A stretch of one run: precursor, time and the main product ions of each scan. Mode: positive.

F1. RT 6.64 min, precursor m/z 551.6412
107.964 19
115.963 31
122.106 22
147.058 18
156.956 35
156.985 33
223.062 35
264.847 23
268.120 25
281.846 24
288.814 20
298.344 100
304.839 26
342.773 27
371.104 20
376.802 24
377.878 17
382.671 33
386.989 20
395.806 25
431.373 26
477.029 20
489.695 19
507.412 21
548.851 34
549.365 21
549.554 28
549.620 21

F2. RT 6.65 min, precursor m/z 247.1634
118.153 6
124.086 100
125.090 13
132.033 4
148.092 5
165.076 4
165.111 6
193.119 4
205.997 4
206.137 13
240.871 3
247.162 9

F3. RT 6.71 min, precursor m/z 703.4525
132.987 6
175.132 5
182.895 7
208.886 7
245.941 6
258.830 8
297.075 7
303.908 8
304.981 5
317.101 5
333.201 34
342.776 7
345.739 5
349.198 7
359.220 7
410.872 4
422.231 5
430.080 8
437.193 5
497.381 8
501.112 4
535.014 4
624.297 6
643.134 5
659.043 6
701.334 5
701.551 100
703.460 53

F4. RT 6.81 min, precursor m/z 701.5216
107.966 36
119.082 18
185.890 18
189.893 20
216.920 18
224.061 18
233.111 31
249.099 18
266.996 18
285.001 17
313.933 20
333.204 100
334.213 30
357.038 23
358.938 20
365.012 17
365.870 23
369.353 21
472.738 24
472.877 20
512.083 18
539.065 28
546.878 17
570.825 17
659.469 22
698.500 51
698.988 63
699.469 53

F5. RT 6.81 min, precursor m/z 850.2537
115.072 19
146.982 20
223.063 70
224.069 22
272.798 23
281.049 22
281.825 19
299.055 19
328.969 20
355.069 100
356.069 43
359.029 37
371.098 98
373.107 24
381.839 22
399.314 20
437.438 23
445.070 19
446.128 22
447.123 24
504.120 18
567.058 29
577.153 41
645.775 19
681.994 19
724.987 19
789.919 19
792.499 20

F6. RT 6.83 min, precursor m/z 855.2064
211.127 2
223.061 5
225.041 3
281.049 5
299.065 4
302.052 2
342.014 2
351.144 2
355.072 9
356.059 5
357.073 6
359.035 3
371.100 10
372.095 6
394.711 2
430.086 4
431.096 2
445.112 2
446.120 5
447.126 2
448.125 3
521.133 3
580.116 2
625.651 2
817.231 2
852.241 3
853.247 2
855.208 100

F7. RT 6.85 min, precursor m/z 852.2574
223.063 47
253.098 21
256.817 26
281.051 39
297.078 20
299.056 33
316.777 19
355.072 88
356.072 53
359.032 25
360.027 21
371.097 100
372.125 47
373.099 53
374.065 20
379.800 22
429.091 39
430.084 28
431.083 56
445.118 41
446.117 53
447.122 31
502.668 19
573.451 21
654.893 25
782.541 28
792.537 20
815.223 50

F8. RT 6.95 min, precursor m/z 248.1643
80.948 19
90.977 6
107.054 6
124.085 100
125.085 2
126.101 4
135.116 4
148.083 12
165.111 5
167.922 3
205.933 6
206.138 3
229.111 3

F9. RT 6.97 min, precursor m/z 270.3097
80.939 74
120.052 76
126.022 63
132.988 76
133.931 85
141.091 61
148.088 74
153.018 74
165.086 85
186.222 46
189.113 100
230.156 87
254.233 65

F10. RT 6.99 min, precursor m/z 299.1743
80.949 100
90.978 46
153.124 71
186.219 41
200.001 62
233.934 35
238.945 29
243.849 36
253.149 38
255.130 65
276.959 38
295.677 49

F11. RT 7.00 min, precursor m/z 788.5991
184.072 100
185.076 6
786.604 42
788.608 5

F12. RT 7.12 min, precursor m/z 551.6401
80.949 30
119.007 4
163.019 6
195.065 4
198.976 9
216.922 4
226.954 4
248.877 6
264.850 4
280.895 5
284.923 6
288.836 4
289.183 4
298.347 4
299.346 7
302.807 4
306.031 5
307.024 6
316.989 6
433.359 4
467.221 9
481.239 4
513.391 6
542.223 4
548.188 5
548.620 6
549.034 4
551.636 100

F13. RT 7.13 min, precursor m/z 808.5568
146.978 34
171.074 11
184.072 42
235.905 13
256.800 17
283.834 12
411.174 12
470.262 11
482.011 12
518.785 11
518.960 17
525.020 15
578.638 12
591.613 13
602.791 12
603.537 27
604.542 17
625.518 93
626.517 31
630.188 11
643.849 11
657.655 12
676.423 11
677.435 11
749.507 100
750.513 44
751.521 16
804.980 17

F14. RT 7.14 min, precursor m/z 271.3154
136.059 85
165.016 62
186.220 100
189.110 45
190.000 51
255.252 24

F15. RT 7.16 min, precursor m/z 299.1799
82.941 9
107.032 7
110.103 10
159.971 7
240.084 5
255.209 8
299.184 100

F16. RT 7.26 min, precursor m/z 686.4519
80.949 100
107.965 79
153.011 69
156.985 74
182.895 72
187.900 72
220.960 79
226.954 97
238.857 82
254.880 77
267.122 87
269.087 87
290.987 87
315.153 72
355.063 74
376.931 90
399.167 62
412.851 82
427.844 62
461.039 85
462.885 67
569.397 72
574.959 69
627.379 72
683.368 64
683.427 85
683.532 97
683.959 90

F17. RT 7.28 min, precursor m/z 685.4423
80.954 12
124.085 7
208.897 15
256.813 9
277.103 10
283.821 8
309.045 8
315.188 11
316.204 8
328.942 14
342.867 17
348.182 7
418.739 11
430.013 10
449.071 8
472.114 9
482.887 9
495.842 9
546.949 8
566.956 10
604.933 8
626.446 8
627.383 8
682.562 8
682.925 9
683.424 9
683.530 14
685.441 100

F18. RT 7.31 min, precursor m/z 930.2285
190.919 13
217.075 12
218.920 17
225.060 12
283.043 14
341.021 19
360.968 16
371.095 13
374.107 10
400.836 14
457.706 15
467.085 10
512.137 11
546.169 10
566.597 13
570.826 11
627.883 10
649.097 11
707.419 11
739.993 12
800.522 13
808.578 12
809.580 12
846.970 11
875.016 11
888.719 11
927.649 10
930.230 100

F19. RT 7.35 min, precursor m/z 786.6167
184.072 100
185.075 5
696.366 3

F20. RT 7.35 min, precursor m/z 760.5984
86.095 6
140.902 8
167.060 6
184.073 100
185.071 6
186.074 9
198.865 8
200.964 5
211.092 6
216.921 12
227.130 6
286.946 5
288.836 5
298.018 6
333.206 6
421.062 7
445.024 5
462.823 5
490.873 7
500.844 7
539.764 6
557.386 8
595.007 7
610.736 5
632.969 5
662.528 5
756.536 5
760.588 23

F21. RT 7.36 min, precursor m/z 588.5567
80.942 37
82.946 28
90.977 35
140.888 25
158.961 21
172.035 33
184.890 26
188.001 25
200.946 27
206.892 85
248.857 22
258.803 25
258.886 23
280.922 27
281.838 27
310.297 25
344.837 23
362.913 23
392.792 22
452.986 28
461.248 22
467.925 22
472.947 30
540.087 34
549.433 22
585.296 28
585.522 21
588.548 100

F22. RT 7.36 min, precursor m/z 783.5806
86.094 3
124.999 10
146.981 2
184.072 100
185.080 2
216.931 2
783.576 3

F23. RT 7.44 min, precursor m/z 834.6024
107.084 12
146.982 21
163.128 10
174.953 10
184.073 55
208.891 10
216.927 11
296.872 9
319.262 10
336.930 10
430.920 17
437.212 11
458.343 14
490.868 12
504.773 10
507.128 12
512.797 17
546.605 13
552.793 12
629.560 13
631.566 20
649.498 12
651.534 37
653.607 11
766.797 12
776.533 11
832.578 20
834.609 100

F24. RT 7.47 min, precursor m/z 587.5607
90.980 8
200.957 7
203.914 11
226.943 11
271.892 8
311.293 6
328.907 6
334.836 6
342.913 5
386.851 4
396.986 4
431.828 3
448.910 8
450.813 6
475.202 7
545.297 5
545.516 5
582.118 4
585.449 8
587.552 100

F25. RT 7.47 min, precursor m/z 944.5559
146.979 28
216.916 21
218.922 17
226.952 39
228.952 12
286.989 12
420.890 25
464.916 12
470.809 12
497.824 13
550.358 12
572.816 12
573.125 13
603.552 18
625.518 32
626.517 19
658.707 12
735.830 12
740.733 13
741.379 12
749.513 28
750.519 33
808.592 100
809.586 56
809.657 12
876.578 15
877.589 23
944.542 13

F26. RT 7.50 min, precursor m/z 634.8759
90.975 20
158.964 15
219.816 14
226.951 100
274.955 8
280.895 17
287.831 12
290.900 9
303.835 9
311.311 7
362.850 11
362.922 28
366.018 8
404.000 7
428.887 7
430.917 26
495.909 17
501.797 7
520.014 8
548.812 8
557.201 10
566.906 11
570.063 9
587.956 9
589.843 9
593.010 11
624.370 9
633.323 10

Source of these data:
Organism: Homo sapiens
MS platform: maXis
Project: DrugMetabolism
